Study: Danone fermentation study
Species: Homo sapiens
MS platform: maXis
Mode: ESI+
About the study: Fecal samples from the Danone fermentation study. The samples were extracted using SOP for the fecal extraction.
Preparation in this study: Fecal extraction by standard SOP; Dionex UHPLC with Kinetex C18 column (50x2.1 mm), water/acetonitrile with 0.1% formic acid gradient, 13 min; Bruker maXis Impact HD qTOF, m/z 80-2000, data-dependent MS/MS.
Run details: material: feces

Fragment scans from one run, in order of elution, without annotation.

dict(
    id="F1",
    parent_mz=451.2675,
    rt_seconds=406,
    peakList={451.2669: 1.00, 449.2526: 0.04, 435.3541: 0.03, 433.3588: 0.03, 215.1389: 0.02, 229.1556: 0.02, 442.3089: 0.02, 337.1121: 0.02, 89.0704: 0.02, 394.2007: 0.02, 299.2495: 0.02, 162.1420: 0.02, 247.1738: 0.02, 391.4141: 0.02}
)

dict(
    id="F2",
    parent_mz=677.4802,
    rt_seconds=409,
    peakList={677.4807: 1.00, 365.1331: 0.18, 337.1018: 0.13, 675.4590: 0.06, 355.2806: 0.04, 184.0770: 0.03, 366.1408: 0.03, 655.3634: 0.03, 338.1152: 0.03, 674.5231: 0.02, 287.2415: 0.02, 233.0784: 0.02, 674.4188: 0.02, 85.0681: 0.01}
)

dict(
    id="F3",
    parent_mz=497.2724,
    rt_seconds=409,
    peakList={497.2727: 1.00, 441.2128: 0.04, 494.5660: 0.03, 479.3966: 0.02, 226.9505: 0.02, 442.2101: 0.02, 495.3083: 0.02, 283.1758: 0.01, 479.3527: 0.01, 339.1428: 0.01, 101.0542: 0.01, 385.1489: 0.01, 395.2046: 0.01, 495.2577: 0.01}
)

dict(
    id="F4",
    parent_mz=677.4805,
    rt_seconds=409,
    peakList={677.4813: 1.00, 365.1348: 0.28, 337.1033: 0.06, 366.1364: 0.04, 675.4603: 0.03, 338.1073: 0.03, 619.4484: 0.02, 675.4087: 0.02, 674.5388: 0.02, 150.9756: 0.01, 499.2854: 0.01, 221.1275: 0.01, 128.9561: 0.01, 189.1126: 0.01}
)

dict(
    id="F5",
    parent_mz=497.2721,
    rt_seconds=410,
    peakList={497.2727: 1.00, 125.1355: 0.03, 495.3552: 0.03, 441.2135: 0.03, 367.1286: 0.03, 85.1023: 0.02, 479.3896: 0.02, 365.1538: 0.02, 460.3312: 0.02, 283.2542: 0.02, 481.3627: 0.02, 164.9314: 0.02, 283.1766: 0.02, 494.5715: 0.02}
)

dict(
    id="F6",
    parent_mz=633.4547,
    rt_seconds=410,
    peakList={633.4544: 1.00, 630.2355: 0.06, 631.4272: 0.04, 630.5061: 0.02, 631.2602: 0.02, 338.1175: 0.02, 410.1280: 0.02, 630.2825: 0.01, 630.3539: 0.01, 145.0657: 0.01, 311.2545: 0.01, 130.0260: 0.01, 244.8655: 0.01, 347.2336: 0.01}
)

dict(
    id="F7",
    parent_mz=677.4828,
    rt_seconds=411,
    peakList={677.4816: 1.00, 365.1379: 0.28, 337.1062: 0.16, 675.4557: 0.03, 365.0859: 0.02, 674.4885: 0.02, 620.6946: 0.02, 675.3587: 0.02, 339.1055: 0.02, 366.1398: 0.02, 365.2086: 0.02, 118.0614: 0.01, 541.8553: 0.01, 391.1909: 0.01}
)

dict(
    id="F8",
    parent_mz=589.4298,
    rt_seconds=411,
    peakList={589.4271: 1.00, 587.4045: 0.04, 133.0876: 0.01, 586.4720: 0.01, 586.4434: 0.01, 163.0768: 0.01, 347.2533: 0.01, 529.3624: 0.01, 367.0518: 0.01, 164.9268: 0.01, 340.2064: 0.01, 221.1480: 0.01, 413.3002: 0.01, 139.1508: 0.01}
)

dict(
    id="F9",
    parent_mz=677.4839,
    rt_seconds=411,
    peakList={677.4802: 1.00, 365.1349: 0.31, 337.1060: 0.13, 366.1447: 0.10, 365.0922: 0.03, 217.1056: 0.03, 655.6936: 0.03, 275.1775: 0.03, 675.4641: 0.03, 674.5071: 0.02, 275.0967: 0.02, 85.1007: 0.02, 337.0624: 0.02, 312.0193: 0.02}
)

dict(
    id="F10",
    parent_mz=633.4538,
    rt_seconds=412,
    peakList={633.4547: 1.00, 630.2272: 0.05, 631.4447: 0.04, 337.1035: 0.04, 192.9443: 0.02, 409.1275: 0.02, 630.4005: 0.02, 365.1255: 0.02, 80.9631: 0.02, 575.2526: 0.02, 358.1443: 0.02, 122.0646: 0.01, 631.3986: 0.01, 244.1257: 0.01}
)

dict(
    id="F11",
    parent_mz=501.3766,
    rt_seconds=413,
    peakList={501.3755: 1.00, 499.3742: 0.17, 498.2834: 0.02, 498.3203: 0.01, 226.9548: 0.01, 441.3095: 0.01, 142.9412: 0.01, 158.9454: 0.01, 186.9140: 0.01, 177.1147: 0.01, 387.2540: 0.01, 278.1502: 0.01, 499.2743: 0.01, 499.2029: 0.01}
)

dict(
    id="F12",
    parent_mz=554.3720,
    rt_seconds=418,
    peakList={554.3715: 1.00, 244.1662: 0.05, 133.0863: 0.04, 552.3516: 0.04, 543.8395: 0.04, 466.7919: 0.03, 491.3237: 0.03, 534.4143: 0.02, 449.3101: 0.02, 81.0318: 0.02, 186.9230: 0.02, 357.2101: 0.02, 186.1298: 0.02, 235.0587: 0.02}
)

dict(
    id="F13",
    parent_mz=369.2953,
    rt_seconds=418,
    peakList={369.2978: 1.00, 367.1405: 0.12, 367.2529: 0.06, 184.0298: 0.05, 173.1334: 0.04, 306.0067: 0.03, 305.9375: 0.02, 324.3241: 0.02, 90.9779: 0.02, 367.2115: 0.02, 251.0813: 0.02}
)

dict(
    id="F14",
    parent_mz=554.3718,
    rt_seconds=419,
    peakList={554.3731: 1.00, 186.1214: 0.04, 117.0897: 0.03, 552.7012: 0.03, 157.1069: 0.03, 222.1192: 0.03, 195.1155: 0.02, 244.1703: 0.02, 175.9784: 0.02, 551.8801: 0.02, 389.2474: 0.02, 551.2902: 0.02, 339.2110: 0.02, 511.3830: 0.02}
)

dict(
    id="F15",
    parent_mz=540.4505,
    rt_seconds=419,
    peakList={540.4507: 1.00, 523.4234: 0.52, 133.0827: 0.41, 186.1214: 0.40, 177.1134: 0.36, 89.0583: 0.34, 524.4344: 0.27, 233.1718: 0.24, 87.0479: 0.23, 215.2182: 0.22, 85.0985: 0.21, 497.2857: 0.20, 538.3514: 0.20, 283.2751: 0.19}
)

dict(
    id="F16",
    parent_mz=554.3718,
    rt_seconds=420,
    peakList={554.3730: 1.00, 552.2811: 0.06, 186.1288: 0.04, 117.0893: 0.03, 166.0887: 0.03, 175.1306: 0.03, 81.0331: 0.03, 226.9493: 0.03, 462.7774: 0.03, 109.0276: 0.03, 156.0939: 0.03, 488.2306: 0.03, 543.8927: 0.03, 551.2656: 0.02}
)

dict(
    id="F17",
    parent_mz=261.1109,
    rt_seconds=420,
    peakList={261.1101: 1.00, 147.0785: 0.08, 81.0641: 0.05, 164.9288: 0.05, 190.9630: 0.04}
)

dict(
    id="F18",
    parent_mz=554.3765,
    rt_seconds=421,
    peakList={554.3726: 1.00, 244.1651: 0.04, 81.0321: 0.03, 332.1473: 0.03, 311.2991: 0.03, 163.1520: 0.03, 352.9328: 0.03, 175.1305: 0.03, 388.1660: 0.03, 411.3230: 0.03, 447.2920: 0.03, 96.9430: 0.02, 495.3475: 0.02, 551.2341: 0.02}
)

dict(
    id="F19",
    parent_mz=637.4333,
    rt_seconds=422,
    peakList={634.4561: 1.00, 637.4252: 0.82, 337.1042: 0.67, 325.1985: 0.55, 635.4575: 0.31, 633.4537: 0.17, 226.9529: 0.15, 326.2065: 0.11, 90.9791: 0.10, 634.0162: 0.10, 187.1045: 0.09, 430.9106: 0.09, 338.1078: 0.09, 362.9312: 0.09}
)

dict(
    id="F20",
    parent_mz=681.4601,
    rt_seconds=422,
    peakList={678.4891: 1.00, 365.1379: 0.90, 681.4560: 0.60, 337.1040: 0.52, 677.4805: 0.38, 366.1388: 0.37, 679.4883: 0.27, 615.4152: 0.20, 679.4374: 0.16, 90.9771: 0.09, 338.1070: 0.07, 616.4215: 0.06, 367.1436: 0.06, 660.3713: 0.05}
)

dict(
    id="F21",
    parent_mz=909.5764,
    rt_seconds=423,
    peakList={909.5750: 1.00, 863.5758: 0.13, 905.4869: 0.12, 905.6200: 0.10, 907.5187: 0.10, 906.0060: 0.09, 864.5745: 0.07, 906.4974: 0.07, 233.1134: 0.06, 428.9229: 0.06, 255.1510: 0.06, 780.9183: 0.05, 761.6833: 0.05, 87.0441: 0.05}
)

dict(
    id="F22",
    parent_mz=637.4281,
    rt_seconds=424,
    peakList={634.4578: 1.00, 637.4297: 0.57, 325.1971: 0.32, 337.1053: 0.28, 635.4658: 0.24, 633.4592: 0.19, 338.1180: 0.13, 634.3883: 0.10, 326.1989: 0.07, 194.1230: 0.04, 151.1159: 0.03, 159.0658: 0.03, 163.8673: 0.03, 281.1070: 0.03}
)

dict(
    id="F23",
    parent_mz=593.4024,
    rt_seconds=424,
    peakList={593.4030: 1.00, 590.4340: 0.80, 591.4334: 0.26, 589.4308: 0.15, 338.1109: 0.07, 337.1120: 0.06, 591.3066: 0.06, 515.5797: 0.05, 591.2143: 0.05, 591.1698: 0.05, 265.2170: 0.04, 278.9187: 0.04, 121.0618: 0.04, 177.0957: 0.04}
)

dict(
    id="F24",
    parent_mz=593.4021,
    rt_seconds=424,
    peakList={593.4028: 1.00, 590.4354: 0.75, 591.4425: 0.13, 591.3131: 0.10, 589.4357: 0.08, 591.3560: 0.08, 183.8337: 0.06, 289.9336: 0.04, 590.8937: 0.04, 589.8914: 0.04, 541.4444: 0.03, 588.1566: 0.03, 158.9662: 0.03, 175.1136: 0.03}
)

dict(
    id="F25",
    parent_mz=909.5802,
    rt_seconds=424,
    peakList={909.5739: 1.00, 907.5486: 0.14, 905.6323: 0.08, 337.1039: 0.07, 863.5821: 0.07, 419.2405: 0.06, 905.5385: 0.06, 905.9986: 0.05, 181.1276: 0.05, 688.8074: 0.05, 726.3199: 0.05, 904.9432: 0.05, 176.9995: 0.05, 830.7151: 0.04}
)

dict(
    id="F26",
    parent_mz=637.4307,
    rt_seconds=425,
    peakList={637.4276: 1.00, 337.1034: 0.42, 325.1990: 0.39, 634.4655: 0.35, 635.4713: 0.16, 633.4562: 0.15, 226.9452: 0.05, 325.2724: 0.05, 432.1582: 0.04, 575.3659: 0.04, 156.0753: 0.04, 131.0887: 0.04, 306.1864: 0.04, 259.1211: 0.04}
)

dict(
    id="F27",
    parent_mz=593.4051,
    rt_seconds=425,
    peakList={593.4020: 1.00, 590.4318: 0.78, 591.4299: 0.21, 411.3696: 0.18, 589.4277: 0.18, 590.3868: 0.17, 591.3963: 0.13, 412.3621: 0.12, 497.2666: 0.05, 159.1202: 0.05, 583.5414: 0.05, 109.1002: 0.04, 429.3467: 0.04, 311.2064: 0.04}
)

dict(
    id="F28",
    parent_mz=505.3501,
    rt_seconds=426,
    peakList={505.3459: 1.00, 502.3822: 0.28, 503.3744: 0.14, 503.1642: 0.06, 264.9257: 0.05, 111.1176: 0.04, 243.1260: 0.04, 226.9462: 0.04, 199.0930: 0.04, 300.1054: 0.04, 204.1060: 0.04, 439.3546: 0.04, 503.2798: 0.04, 458.2834: 0.04}
)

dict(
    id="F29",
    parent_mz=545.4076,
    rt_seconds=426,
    peakList={545.4018: 1.00, 337.1091: 0.03, 273.1661: 0.02, 115.0757: 0.02, 494.1089: 0.02, 543.3344: 0.01, 542.3359: 0.01, 543.3928: 0.01, 528.3928: 0.01, 293.2125: 0.01, 425.8281: 0.01, 494.7333: 0.01, 542.4594: 0.01, 342.1946: 0.01}
)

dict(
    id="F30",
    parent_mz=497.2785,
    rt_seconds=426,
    peakList={497.2792: 1.00, 495.3503: 0.39, 226.9521: 0.16, 494.5565: 0.15, 479.3999: 0.14, 495.2567: 0.10, 226.1146: 0.08, 495.3012: 0.06, 84.0816: 0.06, 441.2227: 0.06, 475.7629: 0.05, 101.0617: 0.05, 494.3811: 0.05, 356.3035: 0.05}
)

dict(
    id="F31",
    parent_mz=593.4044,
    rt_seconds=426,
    peakList={411.3628: 1.00, 593.3989: 0.56, 412.3679: 0.38, 590.4336: 0.25, 591.4303: 0.15, 429.3734: 0.09, 589.4260: 0.06, 591.3877: 0.05, 590.3588: 0.04, 393.3546: 0.04, 149.1337: 0.04, 591.3005: 0.04, 145.0988: 0.03, 523.3880: 0.02}
)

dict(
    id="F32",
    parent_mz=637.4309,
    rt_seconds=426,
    peakList={637.4307: 1.00, 325.1975: 0.22, 337.1054: 0.19, 634.4612: 0.16, 635.4099: 0.07, 519.2471: 0.05, 338.1085: 0.05, 362.9315: 0.04, 284.2650: 0.04, 147.0747: 0.04, 509.2963: 0.03, 633.4565: 0.03, 365.1266: 0.03, 183.1039: 0.03}
)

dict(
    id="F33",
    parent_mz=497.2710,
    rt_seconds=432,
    peakList={497.2738: 1.00, 441.2084: 0.22, 494.5624: 0.16, 495.2534: 0.11, 495.3629: 0.09, 385.1462: 0.07, 226.9522: 0.06, 365.1908: 0.06, 495.5672: 0.06, 442.2010: 0.05, 366.2050: 0.04, 312.1346: 0.04, 494.5245: 0.04, 186.9137: 0.04}
)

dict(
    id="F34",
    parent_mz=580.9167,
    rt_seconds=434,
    peakList={175.1322: 1.00, 117.0896: 0.59, 177.1098: 0.59, 186.1239: 0.47, 310.2192: 0.45, 337.1046: 0.45, 579.2824: 0.45, 376.7669: 0.41, 432.4815: 0.41, 226.9435: 0.38, 459.2534: 0.38, 561.3779: 0.38, 187.1209: 0.37, 242.1855: 0.37}
)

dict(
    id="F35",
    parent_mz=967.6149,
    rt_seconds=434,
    peakList={967.6168: 1.00, 922.6196: 0.12, 226.9543: 0.12, 921.6146: 0.12, 965.6572: 0.08, 733.3729: 0.07, 142.0354: 0.07, 723.2903: 0.07, 452.2044: 0.06, 454.3232: 0.06, 571.2932: 0.06, 907.5700: 0.06, 274.9724: 0.05, 580.2316: 0.05}
)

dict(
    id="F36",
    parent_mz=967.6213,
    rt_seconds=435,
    peakList={967.6192: 1.00, 965.6503: 0.10, 264.7109: 0.07, 921.6100: 0.06, 963.6685: 0.06, 226.9534: 0.06, 702.8633: 0.04, 216.9232: 0.04, 694.7909: 0.04, 954.0427: 0.04, 325.0080: 0.04, 965.4960: 0.03, 262.9169: 0.03, 361.2614: 0.03}
)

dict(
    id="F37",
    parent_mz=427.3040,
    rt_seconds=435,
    peakList={427.3059: 1.00, 425.2871: 0.54, 203.1431: 0.05, 425.3572: 0.04, 109.0953: 0.04, 245.0127: 0.04, 250.1796: 0.04, 224.8883: 0.04, 155.1065: 0.04, 226.9524: 0.04, 322.3462: 0.03, 205.1545: 0.03, 244.1812: 0.03, 310.2927: 0.03}
)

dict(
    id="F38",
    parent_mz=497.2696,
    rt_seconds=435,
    peakList={497.2736: 1.00, 441.2088: 0.21, 495.3072: 0.11, 495.5635: 0.10, 385.1462: 0.08, 494.5651: 0.08, 90.9762: 0.05, 226.9469: 0.05, 495.2574: 0.04, 247.1682: 0.04, 442.2049: 0.04, 437.2668: 0.04, 495.4349: 0.03, 158.9679: 0.03}
)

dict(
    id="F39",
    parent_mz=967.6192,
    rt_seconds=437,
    peakList={967.6132: 1.00, 921.6243: 0.10, 869.3613: 0.08, 322.8876: 0.07, 400.9130: 0.06, 826.8254: 0.06, 365.1409: 0.06, 430.9084: 0.06, 875.6132: 0.06, 876.6328: 0.06, 963.6146: 0.06, 204.9187: 0.05, 225.1047: 0.05, 927.1683: 0.05}
)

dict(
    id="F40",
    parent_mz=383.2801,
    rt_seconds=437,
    peakList={383.2771: 1.00, 381.2699: 0.12, 328.1693: 0.06, 324.3315: 0.06, 265.2133: 0.05, 325.1526: 0.05, 178.8934: 0.05, 271.8402: 0.05, 284.8808: 0.05, 380.2002: 0.05, 380.2993: 0.04, 218.1818: 0.04, 113.0975: 0.04, 365.3285: 0.04}
)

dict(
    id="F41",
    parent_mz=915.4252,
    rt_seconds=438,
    peakList={601.3130: 1.00, 602.3130: 0.27, 315.0950: 0.12, 603.3157: 0.07, 545.2499: 0.07, 527.2388: 0.05, 259.0323: 0.04, 179.0640: 0.04, 471.1729: 0.04, 913.5883: 0.03, 443.1830: 0.03, 500.2574: 0.03, 601.2001: 0.02, 789.9938: 0.02}
)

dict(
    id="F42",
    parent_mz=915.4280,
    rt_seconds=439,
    peakList={601.3115: 1.00, 602.3145: 0.35, 315.0967: 0.09, 545.2487: 0.08, 603.3171: 0.08, 499.2408: 0.06, 179.0660: 0.06, 527.2295: 0.05, 443.1778: 0.04, 677.9657: 0.04, 789.9904: 0.04, 471.1779: 0.03, 911.6013: 0.03, 912.5234: 0.03}
)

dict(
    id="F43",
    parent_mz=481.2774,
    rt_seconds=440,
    peakList={481.2826: 1.00, 479.3082: 0.09, 140.0674: 0.06, 107.9681: 0.06, 295.1218: 0.06, 403.3306: 0.06, 413.2768: 0.06, 160.0921: 0.05, 244.0699: 0.05, 365.1193: 0.05, 144.0899: 0.05, 164.1410: 0.05, 181.0795: 0.05, 235.1724: 0.05}
)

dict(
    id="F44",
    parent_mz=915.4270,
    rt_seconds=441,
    peakList={601.3114: 1.00, 602.3190: 0.27, 315.0984: 0.06, 603.3167: 0.05, 259.0381: 0.05, 545.2485: 0.05, 911.6279: 0.05, 601.2476: 0.04, 499.2513: 0.03, 789.9844: 0.03, 179.0647: 0.03, 471.1804: 0.02, 527.2501: 0.02}
)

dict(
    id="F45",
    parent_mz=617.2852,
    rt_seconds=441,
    peakList={613.9174: 1.00, 615.4465: 1.00, 337.1036: 0.98, 158.9624: 0.94, 439.2847: 0.89, 582.9188: 0.81, 221.1448: 0.74, 553.8149: 0.70, 226.9545: 0.66, 317.1771: 0.62, 615.3787: 0.62, 87.0440: 0.60, 614.4357: 0.60, 451.3168: 0.57}
)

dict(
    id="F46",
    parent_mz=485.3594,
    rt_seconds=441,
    peakList={485.3633: 1.00, 483.3832: 0.60, 482.2755: 0.14, 483.3374: 0.09, 483.3041: 0.06, 482.3776: 0.04, 365.1375: 0.03, 466.3928: 0.03, 301.8857: 0.03, 81.0717: 0.03, 320.1785: 0.03, 87.0444: 0.03, 103.0751: 0.03, 469.3737: 0.03}
)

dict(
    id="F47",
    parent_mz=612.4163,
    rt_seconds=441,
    peakList={612.4112: 1.00, 609.3407: 0.12, 609.4304: 0.10, 117.0890: 0.10, 609.9439: 0.08, 609.2938: 0.06, 337.1022: 0.05, 315.1761: 0.05, 227.1854: 0.05, 265.1239: 0.05, 608.8638: 0.05, 133.0879: 0.04, 145.1153: 0.04, 200.9465: 0.04}
)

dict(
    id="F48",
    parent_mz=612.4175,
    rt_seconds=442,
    peakList={612.4149: 1.00, 609.3229: 0.09, 609.4144: 0.05, 609.3597: 0.05, 595.3269: 0.04, 610.4361: 0.04, 569.8647: 0.04, 215.1475: 0.03, 561.2415: 0.03, 601.4190: 0.03, 431.1043: 0.03, 376.7980: 0.03, 546.3395: 0.03, 610.3654: 0.03}
)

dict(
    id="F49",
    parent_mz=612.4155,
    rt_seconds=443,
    peakList={612.4160: 1.00, 608.8851: 0.06, 609.4196: 0.04, 610.4397: 0.04, 215.1359: 0.03, 404.9096: 0.03, 172.1219: 0.03, 609.3453: 0.03, 244.1650: 0.03, 609.3002: 0.03, 359.2357: 0.02, 307.2758: 0.02, 596.3107: 0.02, 541.9957: 0.02}
)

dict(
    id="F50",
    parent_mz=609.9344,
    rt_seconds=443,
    peakList={608.3809: 1.00, 186.1201: 0.50, 607.3773: 0.41, 226.9535: 0.39, 607.4180: 0.37, 117.0923: 0.37, 609.9375: 0.37, 338.1620: 0.33, 244.1680: 0.32, 601.4263: 0.31, 608.3138: 0.31, 404.9158: 0.27, 429.3698: 0.25, 409.3073: 0.24}
)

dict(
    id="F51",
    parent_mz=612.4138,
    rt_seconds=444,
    peakList={612.4144: 1.00, 601.4242: 0.04, 609.4038: 0.04, 117.0893: 0.03, 609.9313: 0.03, 609.3237: 0.03, 610.4382: 0.03, 186.1281: 0.02, 175.1383: 0.02, 609.8735: 0.02, 610.3381: 0.02, 285.2113: 0.02, 602.0770: 0.02, 118.0952: 0.01}
)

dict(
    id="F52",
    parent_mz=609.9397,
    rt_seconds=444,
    peakList={608.3721: 1.00, 186.1240: 0.52, 175.1323: 0.46, 601.4174: 0.42, 609.9323: 0.36, 360.2557: 0.34, 244.1619: 0.32, 117.0902: 0.32, 291.2320: 0.27, 169.0234: 0.24, 575.3497: 0.24, 606.8580: 0.23, 607.4132: 0.23, 116.0826: 0.22}
)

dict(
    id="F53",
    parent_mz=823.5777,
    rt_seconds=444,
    peakList={823.5804: 1.00, 821.5185: 0.18, 820.4980: 0.18, 819.4979: 0.11, 819.5574: 0.10, 158.9714: 0.09, 263.7034: 0.09, 822.0405: 0.09, 148.0247: 0.08, 295.1562: 0.08, 596.9429: 0.08, 624.8535: 0.08, 313.8607: 0.08, 243.1154: 0.08}
)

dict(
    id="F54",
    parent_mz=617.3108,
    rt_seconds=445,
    peakList={617.3074: 1.00, 613.9307: 0.36, 614.4040: 0.21, 615.3801: 0.18, 337.1011: 0.16, 615.4467: 0.16, 331.0995: 0.11, 315.0921: 0.10, 561.2466: 0.10, 613.4301: 0.09, 579.3847: 0.08, 315.1232: 0.08, 142.9531: 0.08, 503.3806: 0.08}
)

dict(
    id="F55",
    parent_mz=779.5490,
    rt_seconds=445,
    peakList={779.5525: 1.00, 579.3459: 0.07, 776.4632: 0.07, 631.2120: 0.06, 777.5220: 0.06, 261.1032: 0.06, 613.4161: 0.06, 776.6054: 0.06, 225.1234: 0.06, 365.1232: 0.06, 125.0878: 0.06, 215.0748: 0.06, 229.1061: 0.06, 322.8816: 0.06}
)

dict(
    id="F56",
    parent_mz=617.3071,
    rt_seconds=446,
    peakList={617.3055: 1.00, 613.9177: 0.66, 614.4173: 0.21, 613.4112: 0.15, 269.1369: 0.14, 337.1114: 0.12, 615.4334: 0.10, 457.3088: 0.08, 612.9373: 0.08, 365.1358: 0.07, 179.0643: 0.07, 554.3326: 0.06, 612.4224: 0.06, 401.2962: 0.06}
)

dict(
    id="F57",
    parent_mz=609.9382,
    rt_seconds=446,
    peakList={608.3760: 1.00, 273.1847: 0.39, 186.1218: 0.34, 244.1641: 0.30, 575.3246: 0.27, 598.8796: 0.22, 601.4318: 0.21, 607.4200: 0.21, 233.1662: 0.19, 389.7727: 0.16, 158.9625: 0.16, 389.2500: 0.16, 464.8832: 0.16, 333.2007: 0.14}
)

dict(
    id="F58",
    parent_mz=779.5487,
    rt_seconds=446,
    peakList={779.5451: 1.00, 775.5871: 0.14, 85.1004: 0.12, 337.1082: 0.11, 775.4588: 0.11, 526.5027: 0.10, 776.5573: 0.10, 620.8110: 0.09, 294.9527: 0.09, 295.1581: 0.09, 776.4603: 0.08, 775.3447: 0.07, 561.2673: 0.07, 777.4659: 0.07}
)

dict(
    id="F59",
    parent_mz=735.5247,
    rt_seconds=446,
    peakList={735.5244: 1.00, 733.4671: 0.14, 89.0610: 0.07, 200.9534: 0.06, 163.1494: 0.05, 97.1000: 0.05, 729.4639: 0.05, 226.9522: 0.05, 576.4104: 0.04, 732.5480: 0.04, 733.9725: 0.04, 341.1956: 0.04, 365.1457: 0.04, 150.1288: 0.04}
)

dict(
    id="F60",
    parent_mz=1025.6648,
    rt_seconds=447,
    peakList={1025.6594: 1.00, 1021.7062: 0.07, 87.0445: 0.06, 1022.5696: 0.06, 276.8912: 0.06, 562.0357: 0.05, 897.7957: 0.05, 979.6442: 0.04, 1022.7101: 0.04, 824.6606: 0.04, 337.1064: 0.04, 765.0493: 0.04, 999.4222: 0.04, 197.0953: 0.04}
)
